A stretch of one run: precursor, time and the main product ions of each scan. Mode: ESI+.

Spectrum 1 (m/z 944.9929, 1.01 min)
[264.131,43%]
[334.972,20%]
[424.928,30%]
[492.859,36%]
[546.501,41%]
[561.817,34%]
[620.763,43%]
[708.775,23%]
[744.823,40%]
[757.934,25%]
[789.780,28%]
[795.359,24%]
[797.716,31%]
[806.832,36%]
[841.073,43%]
[846.952,19%]
[852.567,37%]
[938.943,19%]
[939.095,22%]
[941.448,34%]
[944.994,100%]

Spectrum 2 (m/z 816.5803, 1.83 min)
[82.876,6%]
[87.061,5%]
[127.903,5%]
[138.053,6%]
[162.954,5%]
[168.066,7%]
[174.999,5%]
[176.993,5%]
[177.072,6%]
[184.074,100%]
[185.078,15%]
[199.147,5%]
[204.092,7%]
[207.998,13%]
[222.874,5%]
[247.242,6%]
[256.820,5%]
[264.261,5%]
[270.980,5%]
[303.156,5%]
[351.743,6%]
[463.217,5%]
[474.373,5%]
[492.220,5%]
[521.881,5%]
[558.501,5%]
[629.546,5%]
[630.554,6%]
[631.555,5%]
[631.585,7%]
[633.511,5%]
[755.540,5%]
[756.564,6%]
[757.530,8%]
[758.519,9%]
[816.590,20%]

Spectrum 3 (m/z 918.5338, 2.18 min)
[102.090,56%]
[117.087,44%]
[175.136,39%]
[184.072,59%]
[190.022,42%]
[243.158,35%]
[260.227,40%]
[298.010,36%]
[307.013,45%]
[324.999,37%]
[345.056,59%]
[390.272,37%]
[406.195,37%]
[422.894,40%]
[442.305,37%]
[504.342,42%]
[633.737,38%]
[668.512,37%]
[669.972,40%]
[697.536,36%]
[731.510,44%]
[763.812,39%]
[764.578,35%]
[782.560,100%]
[790.579,37%]
[791.591,44%]
[792.601,49%]
[797.598,41%]
[809.561,40%]
[816.477,41%]
[816.585,45%]
[817.598,50%]
[819.606,48%]
[860.427,46%]
[889.854,52%]
[914.465,45%]

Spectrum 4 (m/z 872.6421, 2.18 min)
[86.095,16%]
[109.105,13%]
[142.114,14%]
[146.980,13%]
[164.947,13%]
[165.159,13%]
[184.072,100%]
[239.231,19%]
[270.986,15%]
[294.012,15%]
[398.868,14%]
[437.959,14%]
[496.232,14%]
[515.470,13%]
[534.982,14%]
[551.499,17%]
[552.517,13%]
[599.453,15%]
[602.211,12%]
[638.471,14%]
[667.541,17%]
[698.529,16%]
[723.088,14%]
[743.674,13%]
[747.463,16%]
[749.483,13%]
[791.576,13%]
[792.593,13%]
[810.554,15%]
[811.564,18%]
[813.565,16%]
[815.560,12%]
[816.601,20%]
[820.338,15%]
[842.590,13%]
[868.956,13%]

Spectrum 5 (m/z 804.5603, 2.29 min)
[81.033,7%]
[86.095,7%]
[93.076,7%]
[117.089,7%]
[124.999,6%]
[146.990,6%]
[177.172,8%]
[184.030,7%]
[184.072,100%]
[185.129,9%]
[186.081,13%]
[207.168,6%]
[227.078,7%]
[246.040,7%]
[283.175,6%]
[285.253,7%]
[317.321,7%]
[361.268,13%]
[362.276,8%]
[386.737,7%]
[389.307,7%]
[622.504,7%]
[625.522,10%]
[626.252,7%]
[652.373,6%]
[661.613,11%]
[663.617,8%]
[718.497,8%]
[745.475,15%]
[757.649,7%]
[760.530,9%]
[792.600,7%]
[799.591,6%]
[800.656,7%]
[801.645,19%]
[804.553,7%]

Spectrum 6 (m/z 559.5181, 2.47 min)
[87.989,13%]
[123.124,9%]
[126.102,16%]
[132.986,10%]
[162.052,7%]
[171.007,11%]
[184.892,20%]
[201.090,14%]
[209.118,10%]
[210.045,8%]
[211.032,9%]
[219.095,14%]
[230.987,12%]
[233.021,11%]
[242.285,13%]
[252.882,11%]
[259.151,14%]
[270.966,14%]
[284.811,8%]
[319.223,12%]
[319.873,11%]
[321.147,9%]
[338.149,12%]
[338.892,19%]
[344.957,17%]
[346.269,14%]
[391.743,10%]
[416.290,15%]
[424.789,7%]
[443.267,7%]
[445.841,7%]
[453.390,11%]
[480.580,12%]
[556.417,9%]
[557.496,13%]
[559.518,100%]

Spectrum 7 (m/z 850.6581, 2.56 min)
[86.112,7%]
[146.981,9%]
[175.136,5%]
[184.073,100%]
[184.116,7%]
[185.075,17%]
[222.017,5%]
[262.197,5%]
[264.267,6%]
[285.099,6%]
[302.004,5%]
[334.965,5%]
[351.100,7%]
[351.128,7%]
[511.030,5%]
[514.072,5%]
[584.634,5%]
[664.453,5%]
[664.591,5%]
[714.534,9%]
[724.485,5%]
[735.534,5%]
[759.522,5%]
[761.458,5%]
[782.574,5%]
[784.543,5%]
[784.989,5%]
[789.577,8%]
[791.604,6%]
[792.589,5%]
[794.584,10%]
[795.616,5%]
[807.991,5%]
[847.606,6%]
[848.640,10%]
[850.664,10%]

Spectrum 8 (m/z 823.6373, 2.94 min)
[86.101,7%]
[125.001,12%]
[126.104,6%]
[152.942,7%]
[174.091,6%]
[184.074,100%]
[184.106,6%]
[185.076,7%]
[189.012,5%]
[192.011,6%]
[198.976,5%]
[206.054,6%]
[226.946,6%]
[247.924,5%]
[265.251,5%]
[281.239,5%]
[305.981,6%]
[310.819,5%]
[360.148,7%]
[414.022,6%]
[416.813,6%]
[490.973,6%]
[491.224,6%]
[494.291,6%]
[525.781,6%]
[527.994,5%]
[589.919,6%]
[636.549,7%]
[690.165,5%]
[710.513,6%]
[762.600,5%]
[768.593,5%]
[770.625,6%]
[820.425,5%]
[820.629,6%]
[823.628,10%]

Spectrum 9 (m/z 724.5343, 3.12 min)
[85.102,10%]
[119.088,12%]
[131.088,12%]
[146.977,12%]
[160.837,12%]
[163.150,13%]
[184.072,100%]
[202.177,11%]
[203.125,10%]
[254.053,12%]
[276.228,11%]
[283.926,10%]
[284.809,11%]
[291.869,16%]
[317.248,10%]
[324.899,12%]
[336.930,12%]
[337.266,21%]
[339.290,23%]
[360.978,11%]
[361.295,10%]
[363.286,10%]
[364.256,23%]
[408.274,12%]
[522.591,10%]
[522.631,12%]
[540.478,10%]
[551.479,14%]
[557.079,10%]
[581.505,13%]
[619.685,12%]
[641.514,12%]
[664.470,18%]
[681.479,14%]
[682.572,10%]
[683.492,10%]

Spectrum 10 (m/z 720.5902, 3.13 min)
[90.977,8%]
[117.072,11%]
[119.088,10%]
[134.999,15%]
[146.978,10%]
[149.078,14%]
[155.007,9%]
[163.145,9%]
[164.014,9%]
[184.072,100%]
[184.886,10%]
[185.074,23%]
[200.116,13%]
[206.900,11%]
[209.127,12%]
[216.938,10%]
[260.946,11%]
[265.248,10%]
[293.188,13%]
[350.793,9%]
[359.259,10%]
[360.262,12%]
[376.915,9%]
[381.840,9%]
[386.864,10%]
[415.273,12%]
[418.341,9%]
[421.979,9%]
[483.806,10%]
[510.047,10%]
[537.533,14%]
[540.477,14%]
[550.520,11%]
[641.499,10%]
[665.551,14%]
[720.583,16%]

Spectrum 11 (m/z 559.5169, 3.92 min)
[120.989,8%]
[130.070,14%]
[135.001,10%]
[147.017,9%]
[150.935,10%]
[162.050,9%]
[164.032,9%]
[177.822,10%]
[184.900,10%]
[185.894,9%]
[203.897,8%]
[204.911,10%]
[206.896,10%]
[216.964,13%]
[218.922,14%]
[226.948,10%]
[233.022,8%]
[241.070,9%]
[246.106,8%]
[251.128,8%]
[278.204,9%]
[285.076,8%]
[290.058,8%]
[290.946,10%]
[302.147,8%]
[309.006,9%]
[325.982,9%]
[350.994,9%]
[353.075,10%]
[379.870,9%]
[386.078,8%]
[468.873,10%]
[534.082,10%]
[541.079,9%]
[556.587,9%]
[559.515,100%]

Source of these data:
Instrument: maXis
Run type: blank
Method: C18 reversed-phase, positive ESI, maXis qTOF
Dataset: Cross Sectional CF Sputum Samples
